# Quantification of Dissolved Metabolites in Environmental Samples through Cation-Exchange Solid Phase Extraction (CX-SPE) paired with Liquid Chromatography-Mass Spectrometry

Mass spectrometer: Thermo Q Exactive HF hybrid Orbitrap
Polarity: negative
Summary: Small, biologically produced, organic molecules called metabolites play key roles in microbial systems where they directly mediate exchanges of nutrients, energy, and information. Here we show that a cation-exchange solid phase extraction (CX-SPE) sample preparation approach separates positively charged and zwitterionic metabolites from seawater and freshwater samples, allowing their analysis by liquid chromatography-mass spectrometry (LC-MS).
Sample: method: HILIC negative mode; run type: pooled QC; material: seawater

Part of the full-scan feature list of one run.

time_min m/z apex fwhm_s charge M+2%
20.10 158.008 2.7e5 712 - -
20.10 212.132 4.5e4 103 - -
20.12 156.943 4.4e4 63 - -
20.14 251.106 5.3e4 18 - -
20.14 61.027 5.1e4 14 - -
20.14 217.085 4.8e4 28 - -
20.14 257.116 4.2e4 39 - -
20.14 118.004 4.2e4 46 - -
20.14 252.101 4.0e4 14 - -
20.15 226.055 2.3e5 703 - -
20.15 61.017 1.9e5 3 - -
20.15 114.935 8.4e4 9 - -
20.15 61.036 6.1e4 29 - -
20.15 227.448 5.9e4 8 - -
20.15 61.005 5.6e4 12 - -
20.15 110.071 4.9e4 100 - -
20.15 506.833 4.6e4 43 - -
20.15 124.001 4.3e4 22 - -
20.15 283.629 4.0e4 360 - -
20.15 83.032 3.9e4 24 - -
20.15 182.931 3.8e4 26 - -
20.17 61.996 2.9e5 47 - -
20.17 103.029 3.9e4 57 - -
20.17 212.019 3.8e4 16 - -
20.20 141.066 7.3e4 30 - -
20.20 108.027 4.4e4 21 - -
20.20 210.932 3.8e4 37 - -
20.22 61.026 4.5e4 9 - -
20.22 181.052 4.2e4 58 - -
20.25 196.063 1.2e5 25 - -
20.25 255.101 9.0e4 24 - -
20.25 147.056 8.5e4 23 - -
20.25 95.060 8.4e4 49 - -
20.25 187.074 4.8e4 34 - -
20.25 187.081 4.7e4 22 - -
20.25 141.020 4.4e4 11 - -
20.25 148.070 4.2e4 31 - -
20.25 124.014 4.2e4 44 - -
20.25 253.085 3.7e4 47 - -
20.25 188.066 3.7e4 29 - -
20.25 134.046 3.7e4 24 - -
20.28 146.965 7.4e4 114 - -
20.30 114.935 8.8e4 9 - -
20.33 118.941 3.0e5 91 - -
20.33 235.122 3.8e4 14 - -
20.37 227.105 3.7e4 34 - -
20.37 229.073 3.7e4 6 - -
20.38 114.935 9.0e4 7 - -
20.38 180.926 4.5e4 44 - -
20.38 127.039 3.8e4 6 - -
20.38 227.449 3.7e4 11 - -
20.40 143.071 6.3e4 168 - -
20.40 337.907 4.5e4 41 - -
20.42 157.123 2.2e5 131 1 -
20.42 61.027 4.9e4 15 - -
20.43 113.024 4.2e4 100 - -
20.43 163.070 3.7e4 29 - -
20.45 61.005 5.2e4 14 - -
20.45 109.003 4.5e4 50 - -
20.45 377.984 3.8e4 32 - -
20.45 227.445 3.8e4 44 - -
20.52 74.961 3.7e4 30 - -
20.53 136.948 3.8e4 19 - -
20.60 195.067 4.1e4 10 - -
20.61 61.017 1.3e5 5 - -
20.61 123.067 4.3e4 28 - -
20.63 330.872 9.1e4 94 - -
20.63 114.935 8.2e4 10 - -
20.63 192.089 4.3e4 49 - -
20.63 82.960 3.8e4 48 - -
20.68 227.105 4.4e4 13 - -
20.68 259.096 4.4e4 18 - -
20.68 127.039 4.2e4 12 - -
20.68 227.058 4.0e4 138 - -
20.68 85.003 3.9e4 27 - -
20.71 92.050 1.1e5 396 - -
20.71 134.046 4.5e4 8 - -
20.73 350.871 5.8e4 26 - -
20.75 132.867 7.9e4 74 - -
20.76 246.899 4.7e4 59 - -
20.76 149.083 3.7e4 23 - -
20.78 215.057 4.0e4 48 - -
20.80 61.002 1.5e5 6 - -
20.80 212.018 4.5e4 69 - -
20.81 139.006 8.6e4 133 - -
20.81 208.935 7.4e4 94 - -
20.81 125.899 7.4e4 29 - -
20.83 114.935 8.6e4 8 - -
20.85 120.971 8.7e4 279 - -
20.85 118.951 5.5e4 54 - -
20.85 194.940 4.2e4 54 - -
20.86 240.090 7.1e4 11 - -
20.86 253.085 5.5e4 20 - -
20.88 186.078 3.5e5 132 1 11
20.88 187.062 3.2e5 116 1 -
20.88 133.040 3.1e5 38 - -
20.88 177.078 2.9e5 132 - -
20.88 116.025 2.9e5 81 - -
20.88 161.046 2.8e5 57 - -
20.88 146.035 2.7e5 100 - -
